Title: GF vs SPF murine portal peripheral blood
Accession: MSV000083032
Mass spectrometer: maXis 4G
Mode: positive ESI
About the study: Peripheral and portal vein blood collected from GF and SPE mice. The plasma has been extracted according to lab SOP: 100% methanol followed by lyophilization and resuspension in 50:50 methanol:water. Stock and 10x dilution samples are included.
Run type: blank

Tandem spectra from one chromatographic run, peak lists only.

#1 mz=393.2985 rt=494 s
393.3009 | 100; 353.2941 | 16; 184.0731 | 14; 121.0315 | 14; 262.8904 | 13; 292.0988 | 12; 131.0027 | 10; 157.0062 | 10; 373.9117 | 10; 218.8589 | 10; 327.1847 | 10; 123.0400 | 10; 220.0615 | 10; 111.0459 | 9; 149.0239 | 9; 279.1562 | 9; 325.1475 | 9; 290.9044 | 8; 251.0282 | 8; 327.2224 | 8; 334.8643 | 8; 344.8998 | 8

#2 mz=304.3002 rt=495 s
212.2386 | 100; 91.0549 | 64; 274.8949 | 39; 265.1633 | 36; 284.0955 | 33; 129.9342 | 32; 189.0758 | 32; 232.9232 | 30; 286.1507 | 30; 169.0148 | 29; 137.0569 | 28; 220.9910 | 27; 263.0218 | 27; 189.9909 | 26; 283.9494 | 26; 265.9893 | 25; 223.8300 | 24; 248.8380 | 24; 147.9452 | 23; 299.9117 | 20; 210.8108 | 20; 235.0086 | 19

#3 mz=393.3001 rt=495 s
393.2981 | 100; 369.1704 | 23; 381.9265 | 22; 184.9538 | 21; 330.9825 | 20; 310.9492 | 18; 298.9089 | 18; 372.0145 | 18; 109.1038 | 17; 381.4642 | 17; 149.0219 | 16; 348.9587 | 15; 130.0769 | 15; 287.1232 | 15; 353.3000 | 15; 174.9869 | 15; 155.0689 | 14; 320.9946 | 14; 335.0034 | 14; 230.9768 | 14; 375.8881 | 14; 221.8627 | 13

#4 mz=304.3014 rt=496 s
304.3001 | 100; 91.0571 | 8; 212.2465 | 8; 86.9571 | 8; 265.9202 | 7; 294.9905 | 6; 261.0323 | 6; 152.0623 | 5; 85.0330 | 5; 239.9205 | 5; 281.1183 | 5; 83.0204 | 5; 84.9606 | 5; 189.0096 | 5; 213.2370 | 5; 268.7711 | 5; 155.1067 | 4; 271.0861 | 4; 280.8088 | 4; 227.1781 | 4; 227.1448 | 3; 275.1095 | 3

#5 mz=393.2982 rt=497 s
393.2930 | 100; 203.0119 | 17; 209.0749 | 17; 323.0001 | 15; 329.1986 | 15; 379.3333 | 15; 391.2477 | 13; 317.0082 | 13; 349.9091 | 13; 217.8848 | 13; 334.9839 | 13; 164.9825 | 12; 224.9909 | 11; 262.2236 | 11; 167.0341 | 10; 202.9116 | 10; 212.9168 | 10; 190.9668 | 10; 376.2258 | 10; 139.0720 | 10; 249.1136 | 9; 157.0204 | 9

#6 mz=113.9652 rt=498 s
113.9642 | 100; 92.0006 | 35; 91.0030 | 33; 108.0127 | 16; 90.0050 | 14; 90.9480 | 11; 101.0040 | 11; 82.9990 | 10; 108.9574 | 9; 99.0285 | 7; 100.0087 | 6; 90.0725 | 5; 81.9968 | 3

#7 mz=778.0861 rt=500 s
184.0752 | 100; 693.9980 | 41; 778.0818 | 29; 651.0217 | 23; 683.9222 | 23; 599.9789 | 23; 394.4363 | 22; 511.4970 | 22; 267.0115 | 21; 423.0939 | 20; 245.9402 | 19; 473.0916 | 19; 545.4419 | 19; 115.0780 | 18; 715.9362 | 18; 754.9324 | 18; 775.1219 | 18; 775.5983 | 18; 662.5486 | 17; 712.2581 | 17; 726.4203 | 17; 111.0452 | 17

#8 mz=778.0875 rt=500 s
184.0744 | 100; 693.9918 | 88; 736.0372 | 72; 317.9409 | 24; 292.0963 | 23; 439.9410 | 23; 591.1383 | 21; 356.0137 | 20; 566.8359 | 20; 528.9699 | 20; 388.8773 | 19; 509.2932 | 19; 764.2947 | 19; 383.2795 | 18; 399.9514 | 18; 229.9331 | 18; 481.0357 | 18; 117.9609 | 17; 385.8874 | 17; 672.6555 | 17; 692.6382 | 17; 86.0977 | 17

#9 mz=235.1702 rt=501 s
235.1686 | 100; 179.1093 | 18; 206.0726 | 10; 204.9205 | 9; 213.0041 | 9; 170.9494 | 9; 123.0411 | 8; 142.0470 | 8; 115.0392 | 8; 208.0624 | 8; 212.0151 | 7; 170.9834 | 7; 195.0139 | 7; 204.8880 | 7; 186.8313 | 5

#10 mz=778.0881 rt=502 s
184.0728 | 100; 693.9876 | 52; 694.9948 | 21; 509.2436 | 19; 169.0939 | 19; 690.5126 | 19; 185.0763 | 18; 671.0408 | 18; 78.9774 | 17; 598.8956 | 17; 405.2256 | 17; 219.0115 | 17; 386.9944 | 16; 716.0261 | 16; 105.0719 | 16; 214.8889 | 16; 404.9169 | 16; 225.9329 | 15; 505.2656 | 15; 624.5596 | 15; 158.9948 | 15; 433.9376 | 15

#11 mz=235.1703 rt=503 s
235.1687 | 100; 199.0038 | 17; 179.0984 | 16; 194.9909 | 16; 171.9490 | 15; 181.1241 | 14; 208.9047 | 13; 159.0025 | 13; 125.0340 | 12; 223.0360 | 12; 175.0252 | 12; 217.1115 | 11; 188.9701 | 9; 196.8573 | 9; 217.0524 | 9; 203.1377 | 6; 194.9642 | 4

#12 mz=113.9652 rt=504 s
91.0033 | 100; 113.9661 | 54; 92.0014 | 21; 100.0079 | 16; 90.9478 | 14; 102.0087 | 11; 90.0021 | 11; 90.0245 | 11; 97.0692 | 11; 100.9466 | 7; 91.0495 | 5

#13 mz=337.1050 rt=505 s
337.1092 | 100; 261.0951 | 22; 125.0210 | 21; 213.0982 | 19; 155.0681 | 18; 295.0704 | 18; 99.0848 | 17; 281.1023 | 17; 313.2257 | 17; 128.1048 | 17; 165.0889 | 17; 204.9296 | 17; 229.9890 | 17; 284.1792 | 16; 319.2112 | 16; 156.1389 | 16; 238.9530 | 16; 274.9860 | 16; 320.3929 | 16; 197.0568 | 15; 256.8611 | 15; 269.7570 | 15

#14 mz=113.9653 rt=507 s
113.9666 | 100; 91.0016 | 76; 92.0020 | 40; 100.0083 | 29; 90.9523 | 24; 97.9325 | 14; 95.0345 | 13; 81.9983 | 12; 83.0614 | 12; 110.9655 | 11; 99.0109 | 10; 98.0086 | 8; 88.9374 | 4

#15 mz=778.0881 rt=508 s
184.0742 | 100; 693.9818 | 39; 666.9537 | 15; 292.0287 | 14; 127.0733 | 14; 156.0645 | 13; 246.9262 | 13; 568.2820 | 12; 93.0726 | 12; 252.8669 | 11; 146.9807 | 11; 303.0588 | 11; 761.6592 | 11; 757.0038 | 10; 338.9164 | 10; 521.9544 | 10; 369.1368 | 10; 599.4883 | 9; 721.8118 | 9; 133.1000 | 9; 136.9229 | 9; 151.0766 | 9

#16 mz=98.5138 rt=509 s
87.0065 | 100; 96.0110 | 50; 79.0023 | 19; 90.0095 | 16; 77.9993 | 13

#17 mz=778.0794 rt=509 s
184.0737 | 100; 736.0306 | 37; 694.0051 | 36; 146.9841 | 24; 141.0006 | 23; 677.3327 | 15; 246.9185 | 12; 264.2653 | 12; 208.9178 | 12; 516.4086 | 12; 775.1479 | 11; 159.0672 | 11; 327.1769 | 11; 351.7717 | 10; 517.6891 | 10; 245.9344 | 10; 83.0860 | 9; 335.0248 | 9; 374.0302 | 9; 776.4713 | 9; 242.7868 | 9; 356.9784 | 9

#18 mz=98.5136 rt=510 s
96.0110 | 100; 87.0050 | 40; 79.0204 | 14; 84.9966 | 14; 88.0044 | 11; 78.0000 | 11

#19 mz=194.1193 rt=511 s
194.1211 | 100; 135.0458 | 24; 138.0694 | 18; 95.0517 | 16; 107.9598 | 15; 151.9551 | 11; 109.9590 | 10; 141.9977 | 9; 149.0032 | 9; 151.0544 | 9; 169.9823 | 8; 169.9546 | 7; 154.1261 | 7; 98.9881 | 6; 108.9608 | 6; 177.1260 | 6; 113.9652 | 6; 97.0667 | 5; 171.9591 | 5; 79.0041 | 4; 135.1483 | 4; 135.1710 | 4

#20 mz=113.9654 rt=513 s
113.9657 | 100; 91.0028 | 48; 90.9482 | 16; 79.9951 | 13; 91.9963 | 13; 97.0104 | 13; 81.9971 | 11; 87.9938 | 11; 92.9994 | 10; 110.9792 | 10; 100.0094 | 8; 101.9053 | 6

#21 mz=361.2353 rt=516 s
361.2374 | 100; 251.2380 | 4; 267.2720 | 4; 77.0119 | 3; 192.9240 | 3; 138.0790 | 3; 316.1579 | 3; 359.2328 | 3; 78.0129 | 3; 310.9900 | 3; 343.2497 | 3; 175.0275 | 3; 322.2222 | 3; 240.8999 | 3; 229.0752 | 2; 300.9684 | 2; 252.9432 | 2; 322.8557 | 2; 336.9548 | 2; 167.8586 | 2; 232.9369 | 2; 253.7901 | 2

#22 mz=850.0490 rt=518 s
808.0024 | 100; 809.0062 | 23; 850.0545 | 13; 694.0054 | 7; 474.2556 | 7; 409.2788 | 7; 236.9598 | 6; 504.3677 | 6; 710.3208 | 6; 614.5627 | 6; 212.9126 | 6; 593.8986 | 6; 359.9410 | 6; 643.4816 | 6; 292.9258 | 6; 250.9055 | 5; 358.7982 | 5; 565.1954 | 5; 641.6375 | 5; 160.9707 | 5; 770.5325 | 5; 783.1599 | 5

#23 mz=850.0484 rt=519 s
808.0018 | 100; 809.0107 | 29; 675.9750 | 17; 165.9429 | 9; 850.0441 | 9; 315.0159 | 9; 342.9411 | 8; 248.9213 | 7; 387.1126 | 7; 809.9954 | 7; 245.0037 | 6; 253.0482 | 6; 141.0941 | 6; 298.9381 | 6; 362.9115 | 6; 247.9029 | 6; 293.0674 | 6; 319.9494 | 6; 787.9753 | 5; 431.9376 | 5; 234.9652 | 5; 776.8842 | 5

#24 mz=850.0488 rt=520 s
807.9982 | 100; 808.9980 | 17; 563.9766 | 8; 675.9948 | 7; 250.9108 | 7; 175.9869 | 6; 375.8573 | 6; 518.1102 | 6; 210.9276 | 5; 248.9143 | 5; 620.8043 | 5; 536.3414 | 5; 543.9432 | 5; 846.5152 | 5; 604.8925 | 5; 365.1511 | 5; 275.9424 | 5; 427.2724 | 5; 232.9196 | 5; 257.9501 | 5; 464.2520 | 5; 599.5930 | 5

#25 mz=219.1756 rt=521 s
219.1743 | 100; 203.1409 | 11; 149.0094 | 8; 163.1142 | 6; 131.0025 | 5; 151.9936 | 5; 159.1207 | 4; 213.0761 | 4; 194.9960 | 4; 107.0531 | 4; 184.9895 | 4; 201.1687 | 4; 122.0745 | 4; 169.9925 | 4; 135.9302 | 4; 189.1271 | 3; 117.0698 | 3; 171.9478 | 3; 135.0833 | 3; 195.9676 | 3; 166.8711 | 3; 212.9395 | 3

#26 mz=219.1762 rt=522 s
219.1754 | 100; 179.0017 | 13; 131.0001 | 11; 140.9919 | 10; 166.9783 | 7; 177.1276 | 6; 101.0627 | 6; 177.9584 | 5; 190.1082 | 5; 154.9347 | 5; 191.1425 | 5; 194.9866 | 5; 160.1203 | 5; 135.9564 | 4; 119.9473 | 4; 168.9721 | 4; 135.0807 | 4; 100.9886 | 3; 137.9278 | 3; 203.1458 | 3; 149.0109 | 3; 176.9560 | 3

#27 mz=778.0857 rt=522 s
184.0744 | 100; 693.9914 | 38; 736.0447 | 21; 182.9799 | 14; 775.5743 | 13; 145.1312 | 13; 633.4382 | 12; 561.1470 | 12; 264.2729 | 11; 730.9285 | 11; 329.1706 | 10; 414.8500 | 10; 768.8951 | 10; 695.0306 | 10; 424.8714 | 9; 677.2824 | 9; 698.0031 | 9; 392.2990 | 9; 681.6362 | 9; 363.1534 | 9; 225.9356 | 9; 462.9184 | 9

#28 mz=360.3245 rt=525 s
360.3231 | 100; 147.1197 | 22; 267.0680 | 22; 254.9662 | 21; 190.9895 | 19; 267.1209 | 19; 199.0999 | 18; 248.9698 | 18; 322.0703 | 18; 111.1148 | 17; 78.0117 | 17; 127.0253 | 16; 251.2383 | 16; 300.8416 | 16; 337.3429 | 16; 349.0892 | 16; 155.1046 | 16; 228.9393 | 16; 113.0637 | 15; 277.8427 | 15; 300.1709 | 15; 175.0859 | 13

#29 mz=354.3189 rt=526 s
331.3049 | 100; 354.3232 | 55; 313.3009 | 22; 332.3053 | 21; 160.9252 | 14; 196.9805 | 13; 177.0671 | 12; 203.2508 | 12; 231.9116 | 11; 315.3047 | 10; 89.0460 | 10; 235.1416 | 10; 80.9445 | 9; 99.0663 | 9; 81.0194 | 9; 144.9587 | 9; 351.3280 | 9; 209.0750 | 9; 217.0544 | 9; 226.0629 | 8; 329.1697 | 8; 331.6973 | 8

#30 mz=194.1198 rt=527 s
194.1186 | 100; 151.9508 | 21; 171.9646 | 14; 135.0452 | 14; 153.9745 | 13; 167.0684 | 12; 189.0537 | 10; 107.9409 | 10; 176.1201 | 9; 131.9529 | 9; 135.9645 | 9; 169.9565 | 9; 148.9894 | 8; 130.8867 | 8; 107.9567 | 7; 152.9512 | 7; 98.9878 | 6; 153.9482 | 6; 80.9503 | 6; 188.9763 | 3

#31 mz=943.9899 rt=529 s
943.9990 | 100; 502.3222 | 22; 941.5536 | 22; 667.0138 | 22; 267.9393 | 21; 800.9479 | 21; 773.0166 | 21; 777.0161 | 19; 630.0966 | 18; 404.1781 | 18; 801.5475 | 17; 638.7383 | 16; 218.9058 | 16; 571.9896 | 16; 80.9499 | 15; 891.1047 | 15; 228.9284 | 15; 370.9631 | 14; 602.1685 | 14; 417.7285 | 14; 564.9921 | 14; 811.7139 | 14

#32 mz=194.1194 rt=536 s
194.1203 | 100; 135.0437 | 22; 169.9538 | 15; 139.9804 | 12; 183.0862 | 12; 169.9922 | 9; 170.9771 | 9; 118.9407 | 8; 172.9768 | 7; 139.1127 | 6; 138.0636 | 6; 168.9946 | 6; 117.0376 | 6; 152.9747 | 6; 170.9393 | 5

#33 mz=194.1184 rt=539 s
194.1217 | 100; 83.0228 | 19; 167.0771 | 11; 118.0660 | 9; 167.0215 | 8; 169.9605 | 8; 151.9450 | 7; 171.9492 | 7; 82.9457 | 6; 157.0210 | 6; 183.9140 | 6; 135.0475 | 6; 152.0227 | 6; 107.9591 | 5; 130.9881 | 4

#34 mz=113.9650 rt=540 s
91.0027 | 100; 113.9635 | 92; 101.0068 | 32; 82.0022 | 25; 90.9487 | 20; 100.0104 | 19; 92.0004 | 17; 85.0150 | 6

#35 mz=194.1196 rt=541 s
194.1189 | 100; 135.0459 | 52; 137.0203 | 18; 108.9659 | 14; 107.9634 | 13; 123.9600 | 12; 113.0446 | 12; 169.9555 | 11; 171.9619 | 11; 172.0478 | 10; 151.9313 | 9; 107.0467 | 8; 186.9876 | 8; 178.9932 | 8; 164.9841 | 8; 153.9525 | 7

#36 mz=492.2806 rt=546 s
492.2789 | 100; 489.2888 | 33; 467.8021 | 20; 187.0033 | 19; 419.3772 | 19; 230.9287 | 18; 383.8864 | 18; 372.8284 | 17; 377.1032 | 17; 233.0599 | 17; 165.0880 | 16; 199.0038 | 16; 315.9326 | 16; 418.0012 | 16; 433.2799 | 15; 133.1054 | 15; 243.9146 | 15; 315.2071 | 15; 342.2431 | 15; 362.9152 | 15; 433.0327 | 15; 305.9416 | 14

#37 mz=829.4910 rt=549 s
829.4936 | 100; 184.0735 | 14; 647.4996 | 7; 826.5139 | 5; 183.0975 | 4; 808.0099 | 4; 826.5732 | 4; 226.1199 | 3; 290.9142 | 3; 448.2279 | 3; 671.9006 | 3; 825.5406 | 3; 323.1041 | 3; 378.8978 | 3; 702.6838 | 3; 737.2762 | 3; 579.2964 | 3; 272.9362 | 3; 349.1632 | 3; 305.9973 | 3; 331.1364 | 3; 474.7526 | 3

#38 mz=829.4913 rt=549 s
829.4952 | 100; 825.5289 | 8; 826.5410 | 7; 184.0752 | 7; 647.4974 | 5; 185.0777 | 4; 271.1521 | 3; 552.2751 | 3; 491.2429 | 3; 165.0921 | 3; 125.0064 | 3; 123.0789 | 2; 595.2866 | 2; 183.0465 | 2; 416.3620 | 2; 648.5211 | 2; 302.9174 | 2; 447.2593 | 2; 210.9726 | 2; 475.9129 | 2; 272.7631 | 2; 331.1335 | 2

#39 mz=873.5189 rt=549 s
873.5194 | 100; 118.0792 | 9; 153.1667 | 9; 491.4835 | 8; 463.2339 | 7; 593.0835 | 7; 189.1254 | 7; 512.0246 | 7; 674.3437 | 7; 190.9695 | 7; 147.0826 | 6; 497.5026 | 6; 478.3108 | 6; 846.4611 | 6; 380.1300 | 6; 494.3871 | 6; 588.0956 | 6; 642.0820 | 6; 181.0832 | 6; 634.4583 | 6; 109.1023 | 5; 218.2311 | 5

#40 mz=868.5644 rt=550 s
868.5528 | 100; 469.0695 | 58; 149.0968 | 48; 207.1088 | 48; 358.8864 | 46; 152.0483 | 45; 580.3898 | 45; 314.8369 | 42; 423.2258 | 41; 413.2933 | 39; 440.3009 | 39; 121.1070 | 38; 137.0973 | 38; 457.1435 | 38; 161.0167 | 36; 436.7250 | 36; 492.6544 | 36; 183.1008 | 35; 504.3476 | 35; 390.2401 | 34; 865.5426 | 34; 770.1761 | 33

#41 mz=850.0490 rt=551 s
808.0049 | 100; 543.9333 | 15; 850.0455 | 15; 809.0050 | 14; 184.0750 | 11; 675.9807 | 10; 299.9344 | 9; 847.4631 | 8; 432.9258 | 7; 245.9352 | 7; 655.9739 | 7; 478.3287 | 7; 525.8235 | 7; 161.9553 | 6; 725.8184 | 6; 304.2471 | 6; 409.9388 | 6; 451.9310 | 6; 846.4672 | 6; 293.1648 | 6; 411.9326 | 6; 790.3748 | 5

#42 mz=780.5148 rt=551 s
184.0749 | 100; 780.5125 | 44; 693.9871 | 12; 125.0025 | 7; 233.1875 | 7; 736.0481 | 5; 185.0715 | 5; 225.9332 | 4

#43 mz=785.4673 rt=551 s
785.4654 | 100; 184.0741 | 94; 125.0010 | 12; 185.0774 | 8; 782.5824 | 5; 781.5346 | 5; 783.5867 | 4

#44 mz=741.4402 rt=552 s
741.4387 | 100; 669.3516 | 4; 491.2525 | 3; 403.2039 | 3; 155.0340 | 3; 184.0742 | 3; 271.1521 | 3; 141.0531 | 3; 316.1457 | 3; 376.1655 | 3; 271.1198 | 3; 739.4927 | 2; 468.4959 | 2; 329.0161 | 2; 738.4951 | 2; 640.6836 | 2; 315.1441 | 2; 147.0803 | 2; 547.1938 | 2; 610.0807 | 2; 199.0608 | 2; 183.0689 | 2

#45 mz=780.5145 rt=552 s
184.0736 | 100; 780.5177 | 20; 185.0791 | 8; 693.9893 | 7; 271.1501 | 6; 778.0763 | 5; 125.0012 | 5

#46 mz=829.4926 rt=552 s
829.4904 | 100; 184.0728 | 32; 648.5208 | 17; 385.2739 | 12; 456.8990 | 11; 647.5096 | 11; 123.0795 | 10; 639.2372 | 10; 493.2315 | 10; 255.0414 | 10; 456.7355 | 9; 126.0063 | 9; 185.0707 | 9; 278.0142 | 9; 414.8564 | 9; 496.0099 | 9; 579.0610 | 9; 319.1992 | 8; 381.2397 | 8; 596.9704 | 8; 117.0909 | 8; 329.6650 | 8

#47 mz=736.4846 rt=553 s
736.4873 | 100; 184.0738 | 67; 734.5702 | 25; 233.1910 | 11; 185.0795 | 9; 175.1168 | 8; 227.0849 | 8; 209.1165 | 7; 669.3461 | 7; 243.1225 | 6; 691.4477 | 6; 87.0477 | 5; 668.9217 | 5; 338.9150 | 5; 205.1061 | 5; 535.6914 | 5; 149.0945 | 5; 183.0612 | 5; 122.0685 | 5; 385.0913 | 5; 471.1664 | 5; 117.0936 | 5

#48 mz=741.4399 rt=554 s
741.4395 | 100; 316.8801 | 4; 738.4792 | 4; 573.2466 | 3; 184.0675 | 3; 197.0829 | 3; 226.9747 | 3; 264.2732 | 3; 511.2781 | 3; 626.7042 | 3; 126.0557 | 3; 553.2855 | 3; 359.1946 | 3; 383.0871 | 3; 491.2475 | 3; 505.0977 | 3; 151.0380 | 3; 571.2527 | 3; 288.0658 | 3; 621.1748 | 3; 482.3551 | 3; 81.0734 | 2

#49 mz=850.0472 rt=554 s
808.0031 | 100; 184.0753 | 28; 850.0507 | 10; 809.0135 | 9; 583.9741 | 9; 245.9426 | 8; 299.9272 | 7; 325.0276 | 7; 95.0518 | 7; 258.9757 | 6; 693.9912 | 6; 350.9376 | 6; 370.8804 | 6; 504.3385 | 6; 832.0353 | 6; 320.0602 | 5; 452.5042 | 5; 226.8581 | 5; 322.8555 | 5; 360.3775 | 5; 333.0059 | 5; 552.0153 | 5

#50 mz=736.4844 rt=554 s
184.0738 | 100; 736.4871 | 43; 734.5635 | 38; 185.0787 | 9; 405.1776 | 8; 403.1961 | 8; 289.1109 | 7; 607.8884 | 7; 669.3411 | 7; 114.0730 | 7; 387.0333 | 6; 642.9089 | 6; 316.8433 | 6; 87.0981 | 6; 125.0030 | 6; 248.8385 | 6; 644.0159 | 6; 625.5016 | 6; 734.8951 | 6; 163.1109 | 5; 344.9800 | 5; 691.0264 | 5

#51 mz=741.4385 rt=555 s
741.4393 | 100; 184.0742 | 14; 522.3658 | 6; 287.1456 | 5; 524.8062 | 5; 176.1021 | 5; 158.9047 | 5; 308.9822 | 5; 86.0987 | 5; 264.2637 | 5; 337.1967 | 5; 595.8545 | 5; 196.0683 | 5; 209.1177 | 4; 219.9723 | 4; 617.3732 | 4; 629.0769 | 4; 271.1597 | 4; 338.2132 | 4; 462.7058 | 4; 121.0658 | 4; 288.8770 | 4

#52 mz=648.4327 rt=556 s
648.4342 | 100; 121.0649 | 13; 89.0599 | 9; 184.0740 | 8; 233.1943 | 8; 133.0915 | 6; 404.3162 | 5; 122.0691 | 5; 277.2128 | 5; 450.7866 | 4; 485.7976 | 4; 526.7200 | 4; 385.2887 | 4; 129.0743 | 4; 175.1088 | 4; 553.2001 | 4; 278.2248 | 4; 279.9862 | 4; 586.0270 | 4; 604.3973 | 4; 165.0909 | 4; 183.0629 | 4

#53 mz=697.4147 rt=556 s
697.4150 | 100; 184.0742 | 6; 170.0899 | 4; 442.8424 | 4; 393.0280 | 3; 217.0793 | 3; 121.1027 | 3; 464.2090 | 3; 694.4531 | 3; 693.4644 | 3; 117.9585 | 3; 185.0713 | 3; 580.2686 | 3; 322.2158 | 3; 125.0006 | 3; 251.0463 | 3; 284.9931 | 3; 289.9958 | 3; 336.8275 | 3; 578.9157 | 3; 165.0932 | 2; 323.1403 | 2

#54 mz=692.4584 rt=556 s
692.4594 | 100; 184.0737 | 25; 335.9510 | 15; 293.9710 | 12; 177.1178 | 11; 199.0567 | 11; 277.2244 | 11; 609.1517 | 11; 392.7639 | 10; 365.9027 | 9; 235.1335 | 9; 479.3297 | 9; 122.0705 | 9; 137.0221 | 9; 201.0718 | 8; 233.1908 | 8; 324.8125 | 8; 461.3029 | 8; 658.3204 | 8; 421.1541 | 8; 126.0614 | 7; 644.8203 | 7

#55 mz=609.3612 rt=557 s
609.3611 | 100; 184.0711 | 3; 183.0634 | 2; 181.0830 | 2; 225.8141 | 1; 249.1382 | 1; 296.9174 | 1; 328.0639 | 1; 405.1174 | 1; 570.8328 | 1; 250.0591 | 1; 548.1990 | 1; 228.0967 | 1; 133.0816 | 1; 256.9782 | 1; 209.1143 | 1; 312.7513 | 1; 341.2293 | 1; 139.0390 | 1; 179.1827 | 1; 132.9868 | 1; 156.0100 | 1

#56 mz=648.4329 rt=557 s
648.4316 | 100; 184.0726 | 51; 227.0891 | 20; 155.0332 | 18; 177.1098 | 14; 337.8787 | 13; 179.0714 | 11; 123.0836 | 11; 135.0853 | 11; 147.0834 | 11; 603.4133 | 11; 337.1700 | 10; 206.1097 | 10; 233.1877 | 10; 357.1891 | 10; 123.0477 | 9; 419.7701 | 9; 528.3521 | 9; 621.5883 | 9; 173.1000 | 9; 128.9491 | 8; 200.1169 | 8

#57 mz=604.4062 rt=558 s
604.4036 | 100; 165.0930 | 9; 205.1036 | 9; 559.3787 | 9; 249.1398 | 8; 277.2147 | 8; 149.0981 | 7; 147.0817 | 7; 184.0792 | 7; 89.0643 | 7; 153.0373 | 6; 548.1382 | 6; 359.2213 | 5; 82.9514 | 5; 233.1931 | 5; 283.1755 | 5; 123.0834 | 5; 177.1084 | 5; 271.1605 | 5; 135.0802 | 5; 210.1179 | 5; 534.1962 | 5

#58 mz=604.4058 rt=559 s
604.4061 | 100; 253.1467 | 25; 147.0813 | 20; 194.9979 | 15; 297.1671 | 15; 205.1103 | 14; 273.8466 | 14; 184.0739 | 13; 497.7411 | 13; 294.9665 | 13; 217.1223 | 13; 174.0996 | 12; 234.1947 | 12; 223.1348 | 12; 374.4327 | 12; 486.7115 | 12; 233.1850 | 12; 531.8867 | 12; 326.7877 | 11; 161.0508 | 11; 373.9147 | 11; 530.6862 | 11

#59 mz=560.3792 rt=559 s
560.3784 | 100; 403.2379 | 17; 133.0880 | 14; 515.3677 | 14; 165.0918 | 10; 277.2209 | 9; 384.2262 | 7; 184.0748 | 7; 122.0700 | 6; 357.2285 | 6; 246.0792 | 6; 139.0381 | 6; 209.1178 | 6; 278.2231 | 6; 431.2838 | 5; 539.5241 | 5; 500.3050 | 5; 501.0989 | 5; 205.0852 | 5; 233.1853 | 5; 301.0763 | 5; 318.9370 | 5

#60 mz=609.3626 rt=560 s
609.3596 | 100; 184.0770 | 5; 161.1026 | 5; 607.4075 | 5; 500.2211 | 4; 135.9698 | 4; 408.7771 | 4; 135.1206 | 3; 237.1146 | 3; 290.8934 | 3; 525.9799 | 3; 562.2178 | 3; 383.9259 | 3; 590.8843 | 3; 259.0262 | 3; 376.3006 | 3; 421.1454 | 3; 467.3772 | 3; 124.0511 | 3; 540.7666 | 3; 207.1033 | 3; 169.9158 | 3

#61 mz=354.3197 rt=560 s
331.3026 | 100; 354.3163 | 39; 99.0638 | 31; 93.0399 | 25; 77.0069 | 24; 313.3018 | 24; 147.0828 | 23; 189.0500 | 20; 121.1035 | 19; 332.3034 | 19; 349.3127 | 19; 314.2995 | 17; 180.0214 | 17; 331.2014 | 17; 79.0045 | 16; 85.0487 | 16; 115.0544 | 16; 156.9153 | 16; 230.1388 | 16; 157.0089 | 15; 133.9274 | 15; 133.0673 | 14

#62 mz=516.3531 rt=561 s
516.3589 | 100; 471.3317 | 41; 359.2083 | 22; 277.2165 | 16; 233.1917 | 14; 134.0925 | 12; 368.4250 | 12; 463.2876 | 11; 440.5337 | 11; 184.0764 | 10; 85.0669 | 10; 387.1964 | 10; 163.1157 | 10; 326.0142 | 10; 473.3486 | 10; 478.9424 | 9; 278.2236 | 9; 493.2479 | 9; 102.9663 | 9; 234.2006 | 9; 191.0245 | 9; 381.8541 | 9

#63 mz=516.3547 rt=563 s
516.3541 | 100; 233.1990 | 60; 133.0863 | 37; 89.0625 | 35; 277.2126 | 33; 126.0252 | 33; 462.2833 | 30; 471.3436 | 26; 468.3789 | 25; 472.3340 | 25; 145.0527 | 25; 208.0727 | 24; 403.2297 | 24; 142.0346 | 22; 315.2045 | 22; 240.9614 | 21; 277.0849 | 21; 481.2846 | 21; 292.9890 | 21; 177.1128 | 20; 315.1599 | 20; 268.9960 | 19
